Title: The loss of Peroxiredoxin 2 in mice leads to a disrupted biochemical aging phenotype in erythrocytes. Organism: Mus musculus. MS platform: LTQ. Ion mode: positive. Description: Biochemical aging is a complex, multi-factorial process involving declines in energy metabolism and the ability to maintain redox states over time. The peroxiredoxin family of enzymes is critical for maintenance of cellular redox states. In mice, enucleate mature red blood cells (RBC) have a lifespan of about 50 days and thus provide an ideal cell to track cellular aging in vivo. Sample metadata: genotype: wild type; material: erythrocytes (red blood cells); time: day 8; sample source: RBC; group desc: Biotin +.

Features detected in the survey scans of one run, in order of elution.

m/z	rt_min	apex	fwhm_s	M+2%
223.0	6.19	6.2e4	12	-
303.9	6.19	5.5e4	8	-
549.5	6.19	5.4e4	2	-
528.2	6.19	4.8e4	6	-
189.1	6.19	4.8e4	4	-
878.5	6.19	3.5e4	9	-
308.1	6.19	3.3e4	11	-
582.8	6.19	3.3e4	3	-
456.2	6.19	2.5e4	6	-
462.3	6.19	2.4e4	6	-
532.4	6.19	2.3e4	3	-
759.9	6.19	2.0e4	3	-
448.1	6.19	1.9e4	5	-
770.5	6.19	1.9e4	6	-
537.6	6.19	1.8e4	4	-
553.2	6.19	1.5e4	6	-
268.2	6.20	3.9e4	3	-
877.3	6.20	3.7e4	7	-
314.3	6.20	2.8e4	3	-
331.7	6.20	2.5e4	9	-
258.2	6.20	2.1e4	4	-
649.7	6.20	2.0e4	1	-
514.3	6.20	1.9e4	6	-
470.1	6.20	1.9e4	9	-
512.0	6.20	1.7e4	4	-
867.4	6.20	1.2e4	2	-
401.4	6.20	7.6e4	6	-
826.2	6.20	7.5e4	3	-
831.6	6.20	6.5e4	2	-
527.3	6.20	4.9e4	6	-
846.5	6.20	3.8e4	5	-
818.6	6.20	3.5e4	3	-
317.5	6.20	2.8e4	5	-
510.8	6.20	2.4e4	7	-
679.9	6.20	2.0e4	3	-
702.2	6.20	1.7e4	4	-
143.2	6.20	1.6e4	7	-
740.6	6.20	1.5e4	5	-
582.3	6.20	1.3e4	4	-
801.9	6.21	7.1e4	9	-
891.2	6.21	4.8e4	6	-
284.1	6.21	3.8e4	10	-
498.3	6.21	3.8e4	9	-
504.3	6.21	3.6e4	9	-
344.2	6.21	3.5e4	5	-
427.1	6.21	3.3e4	11	-
406.2	6.21	3.2e4	6	-
774.1	6.21	3.2e4	2	-
666.2	6.21	3.2e4	5	-
731.3	6.21	3.0e4	3	-
305.6	6.21	2.9e4	8	-
481.5	6.21	2.9e4	3	-
222.0	6.21	2.8e4	25	-
415.1	6.21	2.7e4	5	-
690.2	6.21	2.5e4	4	-
270.2	6.21	2.5e4	14	-
902.5	6.21	2.4e4	8	-
262.1	6.21	2.0e4	10	-
870.4	6.21	1.9e4	5	-
249.2	6.21	1.9e4	4	-
459.4	6.21	1.7e4	3	-
769.9	6.21	1.7e4	4	-
630.2	6.21	1.6e4	7	-
716.3	6.21	1.4e4	4	-
754.4	6.21	1.4e4	10	-
338.2	6.22	7.4e4	3	-
838.5	6.22	7.1e4	3	-
505.2	6.22	4.7e4	7	-
667.3	6.22	3.9e4	2	-
282.6	6.22	3.8e4	3	-
848.2	6.22	3.3e4	3	-
889.4	6.22	2.5e4	3	-
550.2	6.22	2.4e4	4	-
586.0	6.22	2.1e4	8	-
482.7	6.22	1.9e4	4	-
561.8	6.22	1.5e4	4	-
685.6	6.22	1.2e4	5	-
832.6	6.22	7.7e4	5	-
234.0	6.22	6.8e4	28	-
414.4	6.22	5.7e4	3	-
304.8	6.22	5.3e4	2	-
302.1	6.22	5.2e4	9	-
890.2	6.22	4.6e4	8	-
362.0	6.22	4.4e4	7	-
285.1	6.22	4.1e4	4	-
294.0	6.22	4.0e4	3	-
297.1	6.22	3.4e4	21	-
749.9	6.22	3.2e4	2	-
740.0	6.22	3.1e4	7	-
729.7	6.22	3.1e4	3	-
239.1	6.22	3.0e4	9	-
530.2	6.22	3.0e4	4	-
613.3	6.22	2.8e4	2	-
236.1	6.22	2.6e4	3	-
233.0	6.22	2.5e4	4	-
340.5	6.22	2.4e4	9	-
920.6	6.22	2.4e4	6	-
466.3	6.22	2.3e4	4	-
496.0	6.22	2.1e4	4	-
952.6	6.22	2.1e4	5	-
444.6	6.22	1.7e4	4	-
372.2	6.22	1.7e4	4	-
302.5	6.23	7.9e4	10	-
330.1	6.23	6.3e4	6	-
218.1	6.23	4.0e4	4	-
747.4	6.23	3.9e4	9	-
483.2	6.23	3.3e4	3	-
839.9	6.23	3.2e4	5	-
162.4	6.23	3.2e4	3	-
388.3	6.23	2.9e4	6	-
220.1	6.23	2.6e4	12	-
363.1	6.23	2.6e4	4	-
954.2	6.23	2.1e4	5	-
536.7	6.23	2.0e4	4	-
652.3	6.23	1.9e4	9	-
686.4	6.23	1.6e4	4	-
491.9	6.23	1.6e4	3	-
766.9	6.23	1.5e4	3	-
831.9	6.24	6.7e4	3	-
861.4	6.24	5.0e4	4	-
904.4	6.24	2.8e4	12	-
416.2	6.24	2.8e4	4	-
293.1	6.24	2.7e4	11	-
867.9	6.24	2.6e4	3	-
634.3	6.24	2.4e4	4	-
446.3	6.24	2.2e4	7	-
678.5	6.24	1.8e4	6	-
546.3	6.24	1.7e4	6	-
471.3	6.24	1.6e4	4	-
883.4	6.24	1.4e4	6	-
279.0	6.24	6.7e4	26	-
862.4	6.24	6.6e4	4	-
874.4	6.24	4.5e4	3	-
482.1	6.24	4.1e4	4	-
520.0	6.24	4.1e4	6	-
332.1	6.24	4.1e4	4	-
309.2	6.24	3.9e4	4	-
765.3	6.24	3.6e4	5	-
529.2	6.24	3.6e4	6	-
513.3	6.24	3.3e4	4	-
518.1	6.24	3.3e4	3	-
742.5	6.24	3.1e4	1	-
866.0	6.24	2.7e4	4	-
552.2	6.24	2.7e4	6	-
703.8	6.24	2.6e4	4	-
914.5	6.24	2.3e4	5	-
930.3	6.24	2.3e4	9	-
713.6	6.24	2.2e4	5	-
267.1	6.24	2.1e4	19	-
778.0	6.24	1.9e4	6	-
912.5	6.24	1.8e4	6	-
760.6	6.24	1.8e4	4	-
440.2	6.25	7.1e4	2	-
432.7	6.25	6.6e4	5	-
745.5	6.25	5.8e4	3	-
863.0	6.25	5.8e4	4	-
232.1	6.25	4.3e4	3	-
510.2	6.25	4.1e4	6	-
534.3	6.25	3.7e4	3	-
719.9	6.25	3.7e4	3	-
886.3	6.25	3.5e4	2	-
303.4	6.25	3.4e4	4	-
872.3	6.25	3.4e4	7	-
241.8	6.25	2.9e4	6	-
272.1	6.25	2.7e4	16	-
721.2	6.25	2.3e4	4	-
332.9	6.25	2.3e4	7	-
236.8	6.25	2.1e4	4	-
567.7	6.25	2.1e4	3	-
556.0	6.25	2.0e4	3	-
291.1	6.25	1.9e4	3	-
540.3	6.25	1.8e4	10	-
444.3	6.25	1.7e4	7	-
665.3	6.25	1.6e4	4	-
781.8	6.25	1.4e4	4	-
900.5	6.25	1.4e4	3	-
881.6	6.25	1.1e4	4	-
439.0	6.26	7.2e4	6	-
772.6	6.26	6.9e4	3	-
808.0	6.26	6.6e4	1	-
744.4	6.26	6.2e4	3	-
432.3	6.26	6.1e4	3	-
315.2	6.26	6.1e4	2	-
821.8	6.26	6.0e4	2	-
523.9	6.26	5.5e4	3	-
273.2	6.26	5.3e4	2	-
495.4	6.26	5.2e4	10	-
427.3	6.26	5.1e4	2	-
406.8	6.26	5.1e4	3	-
841.4	6.26	5.0e4	3	-
375.4	6.26	4.9e4	2	-
849.7	6.26	4.9e4	6	-
814.5	6.26	4.8e4	2	-
447.3	6.26	4.8e4	3	-
382.2	6.26	4.5e4	3	-
798.5	6.26	4.4e4	3	-
389.3	6.26	4.4e4	4	-
797.5	6.26	4.3e4	2	-
736.6	6.26	4.3e4	2	-
393.2	6.26	4.2e4	7	-
840.6	6.26	4.2e4	3	-
802.8	6.26	4.2e4	4	-
484.3	6.26	4.2e4	4	-
494.6	6.26	3.9e4	3	-
496.4	6.26	3.9e4	3	-
799.5	6.26	3.8e4	4	-
489.2	6.26	3.8e4	1	-
531.4	6.26	3.8e4	3	-
533.4	6.26	3.7e4	5	-
283.0	6.26	3.7e4	14	-
816.5	6.26	3.6e4	3	-
306.0	6.26	3.6e4	4	-
450.0	6.26	3.5e4	8	-
867.1	6.26	3.5e4	4	-
305.1	6.26	3.4e4	4	-
387.2	6.26	3.4e4	3	-
897.1	6.26	3.3e4	3	-
548.3	6.26	3.3e4	7	-
313.3	6.26	3.2e4	2	-
817.9	6.26	3.2e4	2	-
215.1	6.26	3.2e4	22	-
242.1	6.26	3.0e4	16	-
399.3	6.26	3.0e4	6	-
373.2	6.26	2.9e4	2	-
703.1	6.26	2.9e4	3	-
327.7	6.26	2.8e4	5	-
865.5	6.26	2.7e4	3	-
517.3	6.26	2.7e4	8	-
525.6	6.26	2.6e4	4	-
758.3	6.26	2.6e4	3	-
695.0	6.26	2.6e4	4	-
290.1	6.26	2.6e4	10	-
379.3	6.26	2.6e4	3	-
415.4	6.26	2.5e4	6	-
755.5	6.26	2.5e4	4	-
254.1	6.26	2.4e4	17	-
521.1	6.26	2.4e4	5	-
461.1	6.26	2.4e4	3	-
794.2	6.26	2.4e4	3	-
753.7	6.26	2.3e4	3	-
759.1	6.26	2.3e4	3	-
264.2	6.26	2.1e4	6	-
761.7	6.26	2.1e4	3	-
321.8	6.26	2.1e4	9	-
346.3	6.26	2.0e4	2	-
457.2	6.26	2.0e4	4	-
522.2	6.26	1.9e4	6	-
275.1	6.26	1.9e4	9	-
776.3	6.26	1.9e4	2	-
493.3	6.26	1.8e4	3	-
459.4	6.26	1.8e4	3	-
282.1	6.26	1.8e4	10	-
901.6	6.26	1.7e4	2	-
577.6	6.26	1.7e4	4	-
641.6	6.26	1.6e4	6	-
715.2	6.26	1.5e4	3	-
644.6	6.26	1.3e4	2	-
561.2	6.26	1.3e4	4	-
764.3	6.26	6.7e4	3	-
774.4	6.26	5.4e4	2	-
842.4	6.26	5.2e4	3	-
453.3	6.26	4.5e4	5	-
429.1	6.26	4.5e4	2	-
301.1	6.26	4.2e4	5	-
383.3	6.26	4.1e4	3	-
796.7	6.26	4.1e4	5	-
815.6	6.26	4.1e4	2	-
495.1	6.26	4.0e4	8	-
428.1	6.26	3.9e4	3	-
368.5	6.26	3.7e4	3	-
450.3	6.26	3.7e4	3	-
318.6	6.26	3.5e4	4	-
820.0	6.26	3.5e4	2	-
547.4	6.26	3.4e4	4	-
463.3	6.26	3.3e4	3	-
281.1	6.26	3.2e4	5	-
320.0	6.26	3.1e4	4	-
384.3	6.26	3.1e4	3	-
288.0	6.26	2.9e4	13	-
784.4	6.26	2.9e4	3	-
896.3	6.26	2.8e4	4	-
542.2	6.26	2.7e4	9	-
470.2	6.26	2.7e4	3	-
227.0	6.26	2.7e4	24	-
762.6	6.26	2.5e4	3	-
465.1	6.26	2.4e4	4	-
748.4	6.26	2.3e4	11	-
769.1	6.26	2.3e4	4	-
614.2	6.26	2.1e4	5	-
708.7	6.26	2.1e4	4	-
352.1	6.26	2.1e4	4	-
266.1	6.26	2.0e4	9	-
664.5	6.26	1.8e4	2	-
221.8	6.26	1.8e4	3	-
892.2	6.26	1.7e4	9	-
705.7	6.26	1.7e4	2	-
895.3	6.26	1.6e4	3	-
410.1	6.27	6.9e4	7	-
329.9	6.27	5.9e4	6	-
210.9	6.27	4.9e4	30	-
213.0	6.27	4.7e4	15	-
519.1	6.27	4.3e4	4	-
320.7	6.27	3.8e4	5	-
191.0	6.27	3.6e4	7	-
158.2	6.27	3.1e4	9	-
297.9	6.27	3.0e4	4	-
405.5	6.27	2.8e4	4	-
250.1	6.27	2.5e4	8	-
179.1	6.28	7.7e4	9	-
212.1	6.28	5.3e4	14	-
437.1	6.28	5.1e4	2	-
318.0	6.28	3.4e4	6	-
240.1	6.28	3.2e4	6	-
235.1	6.28	3.0e4	22	-
100.2	6.28	3.0e4	49	-
318.9	6.28	2.8e4	6	-
600.2	6.28	1.9e4	5	-
507.5	6.28	1.8e4	3	-
524.5	6.28	1.7e4	3	-
476.2	6.28	1.6e4	8	-
684.1	6.28	1.5e4	4	-
627.6	6.28	1.2e4	3	-
403.3	6.28	2.8e4	3	-
328.2	6.28	2.5e4	4	-
312.8	6.28	2.4e4	1	-
334.4	6.28	1.7e4	3	-
226.0	6.29	2.8e4	15	-
345.1	6.29	1.6e4	8	-
485.1	6.29	1.3e4	2	-
807.3	6.30	7.9e4	1	-
810.2	6.30	7.5e4	1	-
808.2	6.30	7.0e4	2	-
273.2	6.30	5.4e4	2	-
132.1	6.30	4.3e4	2	-
375.2	6.30	3.9e4	1	-
259.2	6.30	3.5e4	2	-
331.5	6.30	3.3e4	2	-
317.7	6.30	2.9e4	2	-
343.2	6.30	2.5e4	2	-
261.0	6.30	2.3e4	2	-
522.8	6.30	1.8e4	2	-
376.1	6.30	1.6e4	2	-
508.8	6.30	1.6e4	5	-
677.7	6.30	1.6e4	4	-
310.8	6.30	1.6e4	3	-
819.1	6.30	1.4e4	2	-
333.6	6.30	1.4e4	2	-
547.7	6.30	1.3e4	2	-
622.1	6.30	1.2e4	2	-
623.3	6.30	1.2e4	3	-
651.1	6.30	1.1e4	2	-
493.4	6.30	1.1e4	2	-
538.7	6.30	9.5e3	4	-
229.1	6.30	6.1e4	7	-
245.1	6.30	4.2e4	8	-
216.1	6.30	3.0e4	4	-
311.1	6.30	2.4e4	12	-
386.3	6.30	1.8e4	5	-
309.9	6.30	1.7e4	14	-
676.0	6.30	1.0e4	2	-
130.2	6.31	6.2e4	3	-
190.1	6.31	2.7e4	23	-
247.1	6.31	2.3e4	10	-
262.0	6.31	2.1e4	10	-
319.9	6.31	2.1e4	2	-
301.9	6.31	2.1e4	6	-
206.1	6.32	7.2e4	5	-
214.1	6.32	2.4e4	19	-
243.1	6.32	2.2e4	9	-
248.1	6.32	1.9e4	9	-
341.8	6.32	1.4e4	4	-
202.0	6.32	7.6e4	14	-
246.1	6.32	7.3e4	4	-
224.0	6.32	6.5e4	31	-
274.1	6.32	3.2e4	4	-
228.2	6.32	2.9e4	14	-
276.0	6.32	1.7e4	8	-
253.1	6.33	3.1e4	6	-
316.5	6.33	2.6e4	5	-
244.1	6.33	2.2e4	16	-
317.0	6.34	1.5e4	3	-
333.4	6.34	9.1e3	3	-
295.0	6.34	3.8e4	20	-
309.0	6.34	3.4e4	10	-
230.1	6.34	2.8e4	6	-
363.8	6.34	2.4e4	5	-
318.1	6.34	2.2e4	6	-
421.5	6.34	1.2e4	2	-
171.2	6.35	5.6e4	22	-
390.5	6.35	2.7e4	4	-
335.9	6.35	2.5e4	6	-
341.0	6.35	1.5e4	4	-
342.9	6.35	1.2e4	2	-
446.1	6.35	1.0e4	2	-
357.9	6.35	9.2e3	6	-
114.2	6.36	5.0e4	47	-
220.0	6.36	3.1e4	12	-
323.2	6.36	2.4e4	12	-
316.0	6.36	2.0e4	4	-
319.1	6.36	1.2e4	11	-
